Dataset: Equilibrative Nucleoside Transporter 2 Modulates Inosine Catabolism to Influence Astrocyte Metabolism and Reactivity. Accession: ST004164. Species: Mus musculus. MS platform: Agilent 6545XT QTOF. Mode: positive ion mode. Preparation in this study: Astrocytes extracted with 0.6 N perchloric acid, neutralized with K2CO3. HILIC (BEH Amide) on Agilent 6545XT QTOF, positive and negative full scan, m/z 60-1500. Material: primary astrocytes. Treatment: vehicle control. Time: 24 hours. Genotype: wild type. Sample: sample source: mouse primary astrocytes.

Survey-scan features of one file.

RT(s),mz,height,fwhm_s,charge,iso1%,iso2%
90,86.060,1.6e3,27,-,-,-
91,132.012,5.5e3,6,-,-,-
91,284.994,2.9e3,8,-,-,-
91,348.049,2.9e3,9,1,19,13
91,122.081,2.7e3,16,-,-,-
91,317.007,2.6e3,11,1,15,-
91,300.968,1.5e3,7,-,-,-
92,104.071,1.4e3,22,-,-,-
96,150.055,2.3e3,12,-,-,-
96,126.055,2.0e3,10,-,-,-
97,125.071,1.1e4,10,1,7,-
97,82.065,1.5e3,10,-,-,-
97,201.102,1.5e3,35,1,19,-
98,143.081,1.4e4,10,1,6,-
98,108.044,2.2e3,9,-,-,-
99,138.066,2.3e3,35,-,-,-
102,136.063,9.5e5,9,1,4,-
102,119.035,2.8e4,8,1,5,-
102,94.040,1.7e3,10,-,-,-
102,109.051,3.9e3,9,-,-,-
102,92.024,2.9e3,8,-,-,-
104,260.185,1.7e3,12,-,-,-
106,144.927,1.9e3,20,-,-,-
107,99.081,3.0e3,11,1,11,-
107,128.953,2.8e3,21,-,-,-
107,196.082,2.1e3,9,-,-,-
108,116.107,6.3e3,11,1,9,-
108,58.065,2.8e3,12,-,-,-
108,103.955,1.9e3,15,-,-,-
109,268.103,2.1e4,12,1,8,-
109,89.108,2.1e3,24,-,-,-
110,227.223,4.6e3,29,-,-,-
110,158.165,4.5e3,26,1,10,-
110,215.223,1.6e4,5,1,10,-
110,72.081,3.3e3,22,-,-,-
110,127.122,1.8e3,26,-,-,-
111,114.067,4.7e5,10,1,3,-
111,203.223,1.1e4,4,1,10,-
111,146.165,9.9e3,20,1,6,-
111,84.081,8.4e3,25,1,5,-
111,129.138,7.8e3,6,1,8,-
111,112.112,2.5e3,21,1,10,-
111,98.975,1.6e3,41,-,-,-
111,141.138,1.4e3,22,-,-,-
111,121.040,6.6e3,11,1,8,-
111,226.082,3.4e3,9,1,12,-
112,159.028,3.8e3,4,-,-,-
112,112.051,5.3e3,10,-,-,-
113,137.046,1.9e5,3,1,3,1
113,246.170,2.0e3,5,-,-,-
113,110.035,2.0e3,3,-,-,-
113,127.073,1.6e3,3,-,-,-
114,201.087,2.6e3,2,-,-,-
114,200.047,3.7e4,2,1,6,18
114,154.042,1.8e4,2,1,5,25
114,119.073,2.0e3,2,-,-,-
123,88.064,3.1e3,13,-,-,-
124,177.043,6.1e3,13,-,-,-
125,179.040,5.6e3,13,-,-,-
125,105.090,2.5e3,12,-,-,-
125,287.044,1.8e3,14,-,-,-
125,283.049,1.8e3,13,-,-,-
125,52.087,1.6e3,13,-,-,-
125,230.046,1.4e3,13,-,-,-
125,181.037,1.4e3,13,-,-,-
125,338.049,2.3e3,15,-,-,-
125,232.043,1.6e3,14,-,-,-
126,285.046,3.0e3,13,-,-,-
126,340.046,1.8e3,15,-,-,-
127,183.996,2.0e3,5,-,-,-
127,112.051,2.5e3,6,-,-,-
127,181.999,1.9e3,5,-,-,-
128,137.045,8.3e3,6,1,6,-
128,136.062,2.4e3,13,-,-,-
128,149.023,1.9e3,10,-,-,-
129,114.066,1.7e3,43,-,-,-
131,187.071,2.4e3,7,-,-,-
132,217.064,1.6e5,4,1,5,2
132,186.022,2.2e4,4,1,6,3
132,114.037,1.3e4,5,1,5,4
132,172.006,6.2e3,5,1,5,5
132,160.042,3.2e3,4,-,-,-
132,199.053,3.0e3,5,-,-,-
132,58.995,2.0e3,6,-,-,-
132,140.016,1.6e3,6,-,-,-
132,203.049,6.1e4,5,1,5,2
132,100.021,1.9e4,5,1,5,4
132,201.087,1.3e4,5,1,8,-
132,146.027,1.0e4,5,1,5,5
132,99.055,6.4e3,5,1,6,-
132,225.030,5.8e3,4,1,8,-
132,144.065,1.5e3,5,-,-,-
132,98.060,1.4e3,7,-,-,-
133,185.038,3.6e3,5,-,-,-
133,120.081,4.0e4,5,1,6,-
133,230.131,6.8e3,7,1,9,5
133,166.086,4.3e3,6,-,-,-
134,273.174,5.2e4,6,1,9,2
134,185.074,4.1e3,8,-,-,-
134,103.054,3.3e3,6,1,9,-
134,232.154,3.0e3,11,1,13,-
134,107.049,1.6e3,6,-,-,-
134,77.038,2.2e3,6,-,-,-
135,334.051,2.8e3,4,-,-,-
136,110.035,1.7e3,9,-,-,-
136,168.065,1.7e3,4,-,-,-
136,188.070,1.0e4,6,1,11,-
136,135.030,3.2e3,9,-,-,-
137,271.085,1.3e4,4,1,8,3
137,182.055,4.2e3,4,-,-,-
137,159.091,3.3e3,7,1,12,-
137,253.075,1.5e3,4,-,-,-
137,95.060,1.4e3,5,-,-,-
137,110.071,2.8e3,6,-,-,-
138,152.057,4.0e4,9,1,5,-
138,83.060,1.6e3,46,-,-,-
139,174.038,3.2e3,9,-,-,-
140,125.107,1.8e3,45,-,-,-
141,260.069,1.2e4,4,1,9,-
141,282.051,3.4e3,5,-,-,-
142,284.067,5.5e4,4,1,6,2
142,130.050,1.6e4,4,1,5,-
142,147.077,4.1e3,4,-,-,-
142,133.043,3.3e3,5,-,-,-
142,357.133,2.2e3,10,-,-,-
142,185.038,2.1e3,4,-,-,-
142,58.065,1.9e3,33,-,-,-
142,103.086,1.8e3,16,-,-,-
142,240.077,1.5e3,3,-,-,-
142,196.006,1.5e3,4,-,-,-
142,170.026,1.4e3,4,-,-,-
142,262.086,4.8e4,4,1,7,3
142,244.075,3.3e4,4,-,-,-
142,214.017,2.7e4,4,1,5,2
142,231.043,1.4e4,4,1,7,3
142,245.059,1.4e4,4,-,-,-
142,227.048,9.8e3,4,1,7,4
142,84.045,8.6e3,5,1,5,-
142,116.016,8.0e3,5,1,4,-
142,224.128,4.2e3,46,1,14,-
142,300.040,3.8e3,4,1,13,11
142,117.065,3.8e3,4,-,-,-
142,379.114,2.2e3,9,1,15,-
142,84.974,1.7e3,5,-,-,-
143,112.051,9.0e3,11,-,-,-
143,116.106,3.5e3,43,-,-,-
144,81.045,1.5e3,8,-,-,-
144,220.118,4.2e3,5,1,12,-
144,242.099,2.4e3,5,-,-,-
144,127.086,1.6e3,4,-,-,-
145,139.097,2.3e3,8,-,-,-
145,187.108,1.8e3,4,-,-,-
145,99.081,2.3e3,43,-,-,-
145,128.953,1.7e3,7,-,-,-
146,500.137,6.9e3,4,1,16,7
147,138.091,2.9e3,47,-,-,-
147,98.975,1.7e3,27,-,-,-
147,112.112,3.0e3,18,-,-,-
147,150.077,2.1e3,5,-,-,-
148,335.105,3.2e3,3,1,18,-
148,146.165,6.4e3,18,1,8,-
148,282.119,2.5e3,6,1,18,-
149,139.123,1.4e3,45,-,-,-
149,84.081,1.4e4,21,-,-,-
149,129.138,8.0e3,17,-,-,-
149,203.223,7.6e3,14,1,10,-
149,122.081,5.2e3,14,-,-,-
149,187.071,3.5e3,4,-,-,-
149,127.122,2.3e3,20,-,-,-
150,215.223,1.8e4,15,-,-,-
150,69.070,2.0e3,7,-,-,-
151,216.042,2.0e5,4,1,5,22
151,170.037,1.7e5,4,1,5,25
151,86.096,6.9e4,7,1,4,-
151,199.016,5.3e4,4,1,6,21
151,157.005,2.7e4,4,1,4,26
151,135.068,1.1e4,4,-,-,-
151,200.094,7.5e3,15,-,-,-
151,181.004,5.8e3,4,1,12,30
151,134.060,5.1e3,4,-,-,-
151,153.010,5.0e3,5,1,8,25
151,260.006,4.2e3,5,1,9,28
151,129.010,2.9e3,5,-,-,-
151,125.015,1.7e3,6,-,-,-
151,94.041,1.6e3,5,-,-,-
151,107.049,1.5e3,6,-,-,-
151,155.026,1.4e3,5,-,-,-
151,342.123,1.7e4,3,1,9,3
151,132.102,8.2e3,8,-,-,-
151,106.065,1.5e3,5,-,-,-
152,89.108,2.4e3,39,-,-,-
152,133.031,3.0e3,8,-,-,-
153,198.086,4.0e3,3,-,-,-
153,171.076,3.9e3,3,-,-,-
153,104.053,2.6e3,8,-,-,-
153,138.066,2.5e3,6,-,-,-
153,56.049,2.3e3,8,-,-,-
153,97.065,2.0e3,43,-,-,-
153,150.058,1.7e3,9,-,-,-
153,159.064,2.0e3,9,-,-,-
153,97.076,1.9e3,46,-,-,-
153,93.011,1.6e3,9,-,-,-
154,336.069,1.7e5,3,1,7,4
154,358.050,4.9e4,3,1,7,4
154,330.059,2.9e4,3,1,8,-
154,203.048,2.0e4,3,-,-,-
154,221.059,1.4e4,3,1,6,3
154,305.025,8.9e3,3,1,11,8
154,374.023,5.4e3,3,1,12,11
154,116.016,4.7e3,4,-,-,-
154,158.117,2.8e3,9,1,13,-
154,394.120,2.5e3,3,-,-,-
154,205.993,2.2e3,3,-,-,-
154,237.036,1.4e3,3,-,-,-
154,100.021,1.4e3,4,-,-,-
154,157.043,1.4e3,3,-,-,-
154,218.139,8.1e4,9,1,6,1
154,227.223,7.4e3,40,1,12,-
155,85.028,6.9e3,10,1,6,-
155,158.165,4.9e3,32,1,12,-
155,227.186,4.6e3,17,-,-,-
155,141.138,2.5e3,18,-,-,-
155,98.096,2.3e3,31,-,-,-
155,59.060,1.8e3,7,-,-,-
155,139.050,2.7e4,3,1,6,-
155,121.040,4.2e3,3,-,-,-
155,93.044,2.3e3,3,-,-,-
156,261.087,1.1e4,2,-,-,-
156,141.065,5.6e3,3,1,8,-
156,277.061,3.3e3,2,-,-,-
156,393.088,2.0e3,2,-,-,-
156,95.060,1.8e3,3,-,-,-
156,241.079,1.6e3,2,-,-,-
156,239.106,9.3e4,2,1,5,2
156,130.050,2.6e3,3,-,-,-
156,144.102,1.6e3,10,-,-,-
157,102.055,1.4e3,11,-,-,-
158,104.071,2.6e3,24,-,-,-
158,123.081,1.9e3,43,-,-,-
159,186.087,3.6e3,4,-,-,-
161,118.087,7.4e5,10,1,4,-
162,204.116,3.3e4,3,1,6,2
162,187.090,8.6e3,3,1,8,-
162,173.074,6.8e3,3,1,7,-
162,156.048,6.4e3,3,1,7,-
162,170.129,4.6e3,3,1,9,-
162,89.042,3.4e3,3,-,-,-
162,114.037,1.8e3,3,-,-,-
164,398.031,1.5e3,9,-,-,-
164,90.091,5.8e3,5,1,6,-
164,251.036,2.6e3,7,-,-,-
164,523.046,2.4e3,7,1,14,15
164,773.074,2.2e3,4,1,18,24
165,148.004,6.2e3,10,-,-,-
165,130.050,4.6e3,5,-,-,-
165,273.174,4.5e3,3,1,16,-
165,182.081,2.6e3,8,-,-,-
165,211.069,2.6e3,4,-,-,-
165,84.045,1.9e3,5,-,-,-
166,136.075,4.8e3,7,1,12,-
166,165.054,3.1e3,7,-,-,-
166,123.044,1.5e3,7,-,-,-
166,216.170,4.2e3,2,-,-,-
166,103.086,1.9e3,8,-,-,-
167,74.096,6.1e3,2,-,-,-
167,111.091,4.4e3,47,-,-,-
167,129.102,2.2e3,5,-,-,-
168,189.134,2.9e3,2,-,-,-
168,72.081,5.9e3,11,1,12,-
168,276.137,2.4e3,5,-,-,-
169,262.164,9.9e3,7,-,-,-
169,138.055,3.0e3,5,-,-,-
169,155.117,4.1e4,2,1,6,-
169,172.145,2.2e4,2,1,6,-
169,127.086,2.9e3,2,-,-,-
171,215.223,1.2e4,9,1,11,-
171,146.165,5.2e3,6,1,10,-
171,129.138,5.1e3,6,-,-,-
171,229.155,2.6e3,5,-,-,-
171,112.112,1.9e3,8,-,-,-
171,204.123,5.1e4,2,1,6,-
171,85.028,8.2e3,2,-,-,-
171,169.985,4.9e3,21,-,-,-
171,203.222,3.6e3,6,-,-,-
171,241.154,2.1e3,3,-,-,-
173,104.108,7.7e6,5,1,5,-
174,60.081,5.9e3,5,-,-,-
174,88.076,3.7e3,5,-,-,-
175,147.118,2.4e3,8,-,-,-
176,148.114,1.3e4,8,1,4,-
177,136.075,1.9e3,5,-,-,-
178,204.123,8.1e4,4,1,6,1
178,85.028,8.8e3,5,1,5,-
179,72.081,7.1e3,7,-,-,-
179,118.086,4.9e3,21,1,8,-
180,141.065,1.5e3,4,-,-,-
180,227.186,5.3e3,7,1,12,-
181,239.106,7.6e3,3,1,8,-
181,261.087,3.9e3,3,1,10,-
181,277.061,1.9e3,3,-,-,-
183,523.046,3.5e3,4,1,12,15
183,126.022,1.3e5,4,1,1,2
183,251.036,8.0e3,3,1,5,8
183,773.075,5.3e3,3,1,13,22
183,108.012,3.5e3,5,-,-,-
183,501.064,2.7e3,3,-,-,-
183,398.031,1.6e3,6,-,-,-
183,626.079,1.5e3,3,-,-,-
184,148.004,6.9e3,7,-,-,-
185,163.970,1.5e3,14,-,-,-
185,59.060,1.5e3,13,-,-,-
186,169.985,4.3e3,4,-,-,-
186,200.175,4.4e3,5,1,13,-
186,120.102,1.7e3,9,-,-,-
187,114.092,2.1e3,4,-,-,-
187,186.160,1.5e3,6,-,-,-
187,157.134,2.7e3,5,-,-,-
187,143.117,2.2e3,6,-,-,-
188,82.998,1.7e3,12,-,-,-
188,137.071,1.9e5,5,1,4,-
188,94.065,5.7e3,6,1,8,-
188,138.091,2.4e3,23,-,-,-
189,92.050,2.2e3,6,-,-,-
189,130.142,1.5e3,15,-,-,-
189,98.975,1.5e4,12,-,-,-
190,146.165,2.2e4,13,1,7,-
190,98.096,3.5e3,15,-,-,-
191,227.223,9.7e3,21,1,12,-
191,70.065,3.4e3,10,-,-,-
192,172.144,9.6e3,6,1,8,-
192,155.117,8.2e3,5,1,10,-
192,130.050,4.0e3,5,-,-,-
192,194.102,1.8e3,7,-,-,-
193,141.138,3.9e3,22,-,-,-
193,111.091,3.0e3,23,-,-,-
193,84.045,1.7e3,6,-,-,-
193,89.108,4.2e3,14,-,-,-
193,128.953,2.3e3,9,-,-,-
193,97.076,1.7e3,22,-,-,-
194,290.128,9.5e3,7,1,10,4
194,176.092,5.6e3,7,1,8,-
194,103.955,1.9e3,12,-,-,-
194,125.107,1.4e3,22,-,-,-
195,81.045,1.5e3,4,-,-,-
195,139.123,1.4e3,22,-,-,-
195,158.165,7.6e3,13,-,-,-
195,86.060,1.7e3,10,-,-,-
196,116.071,9.6e4,9,1,3,-
196,99.081,1.4e3,12,-,-,-
196,144.927,2.1e3,8,-,-,-
197,215.223,4.5e4,14,1,7,-
197,84.081,2.7e4,14,-,-,-
197,129.139,2.3e4,14,-,-,-
197,112.112,7.5e3,14,-,-,-
197,257.196,4.9e3,3,1,10,-
197,127.123,4.2e3,21,-,-,-
197,203.223,1.8e4,14,-,-,-
197,224.128,6.3e3,14,1,9,-
197,160.901,3.8e3,2,-,-,-
198,370.752,2.2e3,2,-,-,-
199,314.786,3.5e3,2,-,-,-
199,176.875,1.3e5,3,1,0,14
199,330.818,1.9e3,2,-,-,-
199,412.763,1.7e3,2,-,-,-
199,510.740,1.4e3,2,-,-,-
200,94.930,1.9e4,3,-,-,-
200,96.928,2.1e3,3,-,-,-
200,526.771,1.8e3,2,-,-,-
200,192.906,1.7e3,3,-,-,-
200,608.716,1.6e3,2,-,-,-
200,568.782,6.8e3,4,1,8,43
200,372.828,5.3e3,4,-,-,-
200,470.804,3.7e3,4,1,10,41
200,290.883,3.1e3,4,-,-,-
200,374.826,1.7e3,4,-,-,-
200,486.836,1.7e3,4,-,-,-
201,666.758,8.0e3,4,1,9,51
201,764.735,6.0e3,5,1,16,70
202,960.688,3.8e3,6,1,32,101
202,862.711,3.3e3,5,1,25,79
202,136.940,1.7e5,15,1,1,9
202,1058.664,1.6e3,6,1,34,109
202,1156.641,1.4e3,7,1,46,-
203,332.894,1.5e5,21,1,3,21
203,234.917,1.2e5,19,1,2,13
203,336.890,2.0e3,20,-,-,-
203,1158.639,1.7e3,7,1,30,42
203,530.845,2.0e4,22,-,-,-
203,724.800,1.2e4,14,1,10,49
203,824.775,5.0e3,20,-,-,-
203,629.824,1.8e3,19,-,-,-
204,626.824,7.3e4,18,1,6,40
204,822.777,9.5e3,19,-,-,-
204,630.820,3.5e3,17,-,-,-
204,532.844,2.0e3,22,-,-,-
205,528.848,6.6e4,21,1,5,-
205,430.870,1.2e4,22,1,6,29
206,920.753,6.1e3,20,1,13,70
207,1018.729,2.9e3,20,1,24,85
207,1118.704,1.6e3,20,-,-,-
